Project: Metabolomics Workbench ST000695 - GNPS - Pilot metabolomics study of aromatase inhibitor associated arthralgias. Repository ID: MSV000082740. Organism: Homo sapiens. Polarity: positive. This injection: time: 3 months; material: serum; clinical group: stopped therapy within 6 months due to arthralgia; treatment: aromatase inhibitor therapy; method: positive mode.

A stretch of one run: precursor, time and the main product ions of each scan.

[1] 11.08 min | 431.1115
'116.9676': 156
'195.0356': 660
'237.0831': 999
'431.1147': 104

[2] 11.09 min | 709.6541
'59.0629': 999
'195.0396': 134
'217.0151': 106
'237.0780': 129
'369.3654': 92
'393.0477': 47
'709.6570': 761

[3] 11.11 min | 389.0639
'116.9681': 272
'195.0362': 999
'371.0544': 200
'389.0656': 73

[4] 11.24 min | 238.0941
'88.9366': 55
'114.9545': 49
'116.9678': 999
'117.9711': 343
'134.9795': 72
'195.0350': 393
'196.0394': 739
'221.1438': 52

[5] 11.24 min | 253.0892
'59.0630': 433
'116.9682': 632
'134.9783': 57
'195.0359': 999
'253.0881': 123

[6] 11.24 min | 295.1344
'116.9681': 496
'134.9782': 62
'195.0358': 964
'237.0831': 999
'295.1331': 58

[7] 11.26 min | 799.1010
'217.0178': 452
'411.0461': 999
'605.0728': 308
'799.1039': 128

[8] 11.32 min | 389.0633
'116.9679': 257
'134.9778': 41
'195.0362': 999
'371.0548': 204
'389.0654': 71

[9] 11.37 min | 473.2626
'59.0633': 152
'116.9676': 142
'134.9784': 54
'195.0363': 942
'237.0836': 948
'279.0942': 274
'473.2635': 999

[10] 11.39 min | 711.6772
'59.0634': 330
'237.0855': 42
'251.2017': 39
'369.3522': 62
'411.0355': 104
'411.0583': 66
'517.4131': 18
'591.2847': 39
'670.2353': 42
'676.4169': 21
'676.4424': 239
'676.4769': 141
'693.6447': 43
'693.6968': 85
'694.4645': 64
'694.4897': 150
'711.6790': 999

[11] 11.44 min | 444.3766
'59.0633': 487
'185.1177': 93
'195.0368': 67
'217.0239': 41
'250.1319': 46
'250.1797': 149
'315.2520': 41
'347.3112': 69
'362.1890': 93
'384.2038': 64
'386.2380': 41
'386.3038': 41
'391.3199': 37
'406.2144': 70
'426.2307': 43
'426.3458': 38
'427.1905': 58
'427.2462': 48
'427.3065': 137
'427.3715': 154
'427.3936': 53
'444.3786': 999

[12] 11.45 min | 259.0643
'59.0642': 13
'72.0867': 8
'98.9643': 25
'98.9770': 23
'113.9917': 7
'116.9504': 17
'116.9847': 20
'157.9747': 85
'158.0115': 109
'174.0140': 8
'176.9830': 17
'198.9525': 9
'200.9601': 9
'217.0197': 96
'218.0221': 139
'259.0648': 999

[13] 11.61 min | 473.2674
'59.0633': 154
'116.9680': 181
'195.0359': 968
'237.0827': 999
'279.0934': 211
'412.9715': 47
'473.2637': 818

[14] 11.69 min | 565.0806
'195.0358': 237
'310.9968': 53
'329.0069': 129
'371.0529': 999
'565.0812': 90

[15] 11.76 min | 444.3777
'59.0627': 458
'185.1182': 140
'195.0361': 56
'250.1770': 193
'362.1930': 135
'364.3261': 42
'364.3459': 50
'382.1516': 38
'383.9967': 54
'384.1295': 38
'384.2136': 106
'384.2278': 49
'384.2491': 35
'386.2484': 33
'406.2068': 39
'409.3317': 67
'409.3617': 56
'409.3915': 56
'427.2865': 72
'427.3134': 132
'427.3772': 207
'444.3771': 999

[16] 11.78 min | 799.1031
'217.0165': 615
'411.0461': 999
'587.0585': 40
'605.0750': 305
'799.1006': 171

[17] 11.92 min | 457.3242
'59.0636': 52
'195.0363': 125
'217.0180': 121
'232.9824': 105
'239.0008': 86
'250.9931': 53
'263.0792': 57
'293.0030': 59
'314.9866': 483
'396.9899': 999
'439.3252': 123
'440.2691': 72
'457.3307': 755

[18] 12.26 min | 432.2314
'116.9680': 142
'119.0860': 480
'135.0806': 220
'195.0364': 454
'196.0393': 291
'237.0830': 473
'238.0857': 655
'281.1386': 95
'372.1650': 52
'415.2115': 999

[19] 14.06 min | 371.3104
'59.0630': 262
'116.9681': 451
'129.0546': 40
'134.9775': 49
'184.8553': 48
'195.0358': 999
'268.2631': 68
'268.9498': 95
'310.9967': 223
'329.0070': 244
'353.0467': 87
'354.3712': 59
'371.3109': 163

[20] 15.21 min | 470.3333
'59.0511': 31
'87.0460': 59
'117.0904': 22
'175.1344': 49
'195.0379': 21
'203.1272': 31
'217.0178': 44
'233.1770': 28
'261.1702': 40
'276.0380': 17
'385.1781': 26
'388.2037': 20
'388.2133': 23
'407.2230': 175
'410.1453': 41
'453.3019': 355
'453.3647': 28
'470.3335': 999

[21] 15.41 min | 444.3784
'59.0635': 485
'149.1341': 52
'185.1221': 55
'195.0367': 59
'217.0131': 78
'250.1746': 215
'340.1849': 47
'347.3223': 51
'362.1899': 150
'364.3340': 73
'383.9997': 75
'384.2162': 267
'384.2446': 46
'406.2164': 77
'409.2992': 43
'409.3648': 172
'427.1470': 53
'427.1769': 53
'427.3218': 185
'427.3725': 202
'427.3943': 105
'444.3784': 999

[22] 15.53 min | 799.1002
'217.0175': 603
'411.0457': 999
'587.0590': 47
'605.0736': 299
'799.1022': 165

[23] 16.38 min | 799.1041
'217.0176': 581
'411.0460': 999
'587.0611': 54
'605.0737': 306
'799.1031': 176

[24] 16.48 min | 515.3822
'59.0622': 105
'116.9666': 28
'195.0363': 239
'217.0158': 101
'237.0830': 263
'239.0001': 311
'239.0926': 37
'321.2125': 22
'321.2394': 58
'345.0540': 22
'437.2109': 42
'454.9728': 47
'455.0120': 484
'455.0942': 133
'455.2210': 111
'457.1012': 86
'498.4448': 63
'515.3848': 999

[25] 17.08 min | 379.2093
'76.0408': 50
'215.1788': 65
'217.0177': 335
'233.1905': 124
'251.2010': 279
'280.2272': 109
'308.2215': 268
'318.9883': 51
'326.2322': 999
'344.2427': 294
'362.2542': 990

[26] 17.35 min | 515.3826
'59.0633': 127
'116.9674': 36
'195.0357': 222
'217.0171': 85
'237.0823': 235
'239.0002': 277
'239.0873': 34
'321.2061': 32
'321.2408': 91
'437.2117': 130
'455.0094': 641
'455.0922': 75
'455.2226': 170
'457.1042': 85
'498.4635': 59
'515.3829': 999

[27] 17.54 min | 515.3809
'59.0634': 156
'116.9694': 55
'195.0356': 223
'217.0178': 150
'237.0826': 260
'238.9998': 381
'239.0852': 52
'263.0561': 31
'321.2024': 61
'321.2296': 52
'437.2075': 131
'455.0108': 732
'455.2188': 186
'457.1025': 103
'471.0428': 31
'498.4557': 65
'515.3862': 999
